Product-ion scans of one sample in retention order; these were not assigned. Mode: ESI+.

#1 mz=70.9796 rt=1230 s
53.039	141
56.965	261
70.981	999

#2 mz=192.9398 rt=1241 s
84.960	999
91.053	209
100.929	400
118.944	127
120.953	92
128.987	108
146.933	170
146.961	111
156.957	341
156.967	230
172.932	153
174.925	94
174.949	121
192.943	213

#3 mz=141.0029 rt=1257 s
72.946	75
75.001	35
79.013	241
94.961	70
95.004	64
121.007	55
122.930	225
123.003	999
124.964	83
131.935	63

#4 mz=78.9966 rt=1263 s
60.986	162
73.063	55
78.996	999

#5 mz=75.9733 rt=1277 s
52.877	143
61.637	82
67.977	999
75.970	373

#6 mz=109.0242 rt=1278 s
59.007	36
79.012	183
80.992	70
81.033	39
81.087	24
81.873	24
90.902	52
90.978	120
91.016	6
106.991	11
107.006	61
109.025	999

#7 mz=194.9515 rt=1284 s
84.959	999
98.985	85
122.968	81
132.965	112
133.969	74
138.963	260
144.972	80
146.976	61
149.909	80
150.962	378
153.890	60
166.961	157
176.956	159
194.953	131

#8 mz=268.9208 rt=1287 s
84.958	190
88.975	137
124.111	241
183.880	219
196.939	123
200.923	339
204.935	225
214.944	812
218.935	898
222.910	160
232.948	442
236.945	306
240.930	147
250.909	999

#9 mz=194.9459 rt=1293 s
84.966	31
116.973	141
130.906	43
130.962	168
142.950	40
148.978	149
150.985	27
158.968	211
166.953	46
167.009	105
176.965	102
177.031	83
177.110	27
194.945	999

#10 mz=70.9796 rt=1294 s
53.039	397
56.962	73
70.981	999

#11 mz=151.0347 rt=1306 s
56.942	397
62.952	157
74.989	268
84.960	243
86.956	478
88.965	250
88.999	214
89.057	150
100.932	999
103.015	711
118.983	182
122.948	642
132.901	274
133.023	311

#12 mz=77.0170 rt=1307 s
58.969	593
59.007	139
59.028	41
67.974	999
75.001	132
77.017	472

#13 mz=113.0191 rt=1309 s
62.982	59
68.981	87
68.998	59
77.000	62
84.959	318
85.063	35
94.973	44
95.008	999
113.018	701

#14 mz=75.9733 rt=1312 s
75.944	999
75.973	280
76.039	203
76.329	82

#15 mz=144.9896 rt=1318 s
84.959	164
88.930	40
98.936	46
98.987	139
100.929	15
101.003	27
112.926	53
112.941	43
116.906	22
116.956	47
126.922	28
126.989	21
132.906	68
144.991	999

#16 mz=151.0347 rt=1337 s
56.940	278
84.960	155
86.954	300
86.992	274
88.968	342
100.930	291
103.014	999
104.998	153
114.985	169
118.922	290
119.005	241
122.949	395
132.903	302
133.025	424

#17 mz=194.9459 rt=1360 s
64.977	133
84.959	999
86.964	64
118.973	66
120.954	395
130.996	88
138.960	195
140.957	161
148.959	135
150.961	384
158.974	115
176.893	74
176.926	145
177.017	92

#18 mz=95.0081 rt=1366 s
58.961	134
62.978	10
76.930	30
76.961	61
92.920	9
92.992	106
95.008	999

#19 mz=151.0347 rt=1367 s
56.941	747
62.948	171
62.982	210
84.960	462
86.953	251
86.962	193
88.968	999
100.931	338
101.936	257
103.014	860
107.017	172
118.985	206
119.006	166
133.024	422

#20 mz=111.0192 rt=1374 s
60.951	41
60.986	146
62.990	65
82.922	44
87.939	52
92.940	68
92.949	57
93.012	999
111.022	623

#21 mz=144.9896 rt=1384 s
84.958	265
88.929	90
98.984	83
99.038	54
100.968	51
101.006	78
101.987	52
116.945	113
117.975	90
126.940	55
126.992	145
127.025	50
134.938	93
144.992	999

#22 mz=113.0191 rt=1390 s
68.982	79
77.000	46
83.017	66
84.960	224
95.008	999
113.020	461

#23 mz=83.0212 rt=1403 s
55.054	187
62.981	380
78.989	882
81.031	999

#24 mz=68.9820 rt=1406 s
59.968	686
60.971	421
61.559	180
62.976	362
68.982	999

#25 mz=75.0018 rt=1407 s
56.941	255
75.002	999

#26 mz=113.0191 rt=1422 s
56.940	23
56.974	23
68.981	128
84.958	243
94.938	36
95.007	762
110.974	41
113.018	999

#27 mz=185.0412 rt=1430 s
71.000	18
97.063	27
108.985	48
120.952	40
148.955	30
152.948	33
152.979	38
154.983	101
156.980	77
166.936	173
166.965	205
166.993	300
185.042	999

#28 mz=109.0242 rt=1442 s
76.926	26
76.996	33
79.012	284
80.992	206
88.965	35
88.987	23
90.902	9
90.951	10
90.977	56
109.025	999

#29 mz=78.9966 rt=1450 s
59.033	8
60.987	193
76.999	19
78.996	999

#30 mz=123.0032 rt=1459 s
76.997	16
78.997	7
84.959	19
86.989	23
90.901	43
94.955	10
95.007	187
95.104	13
104.956	149
104.967	109
105.005	95
113.970	28
116.983	54
123.003	999

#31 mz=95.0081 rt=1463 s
62.946	73
68.885	9
76.961	57
76.997	78
84.957	102
92.994	187
93.011	142
95.008	999

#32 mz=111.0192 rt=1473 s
74.930	41
75.002	78
92.945	47
92.976	48
93.012	999
97.010	43
111.022	553

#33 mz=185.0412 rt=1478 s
56.965	255
68.981	200
104.959	225
106.972	207
120.953	381
122.968	770
124.972	205
136.984	999
138.963	401
148.955	260
152.978	330
166.880	270
166.961	754
166.993	505

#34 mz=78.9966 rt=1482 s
60.986	359
78.996	999

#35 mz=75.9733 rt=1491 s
52.500	956
58.499	999

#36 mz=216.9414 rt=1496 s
88.964	70
138.959	95
150.962	34
166.956	84
180.944	193
198.910	99
198.936	140
198.956	69
198.983	425
199.057	18
199.172	21
199.900	84
202.969	15
216.940	999

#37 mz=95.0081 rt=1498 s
62.980	58
64.998	89
69.068	30
76.964	15
77.006	11
80.993	35
85.962	104
92.992	148
95.008	999

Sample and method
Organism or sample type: Mus musculus
Mass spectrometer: 6545 Q-TOF LC/MS
Study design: Bronchoalveolar lavage fluid from mice with or without induced acute respiratory distress syndrome (ARDS) was profiled by untargeted LC-MS/MS. ARDS mice received sham, LPS, or engineered extracellular vesicles (IL4 or IL10) treatments, compared with healthy controls.
Extract: chloroform-methanol-water (1:3:1)
Material: bronchoalveolar lavage fluid
Latitude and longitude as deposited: 40.00 N, 83.02 W
Treatment: ARDS, LPS
Health: ARDS
Data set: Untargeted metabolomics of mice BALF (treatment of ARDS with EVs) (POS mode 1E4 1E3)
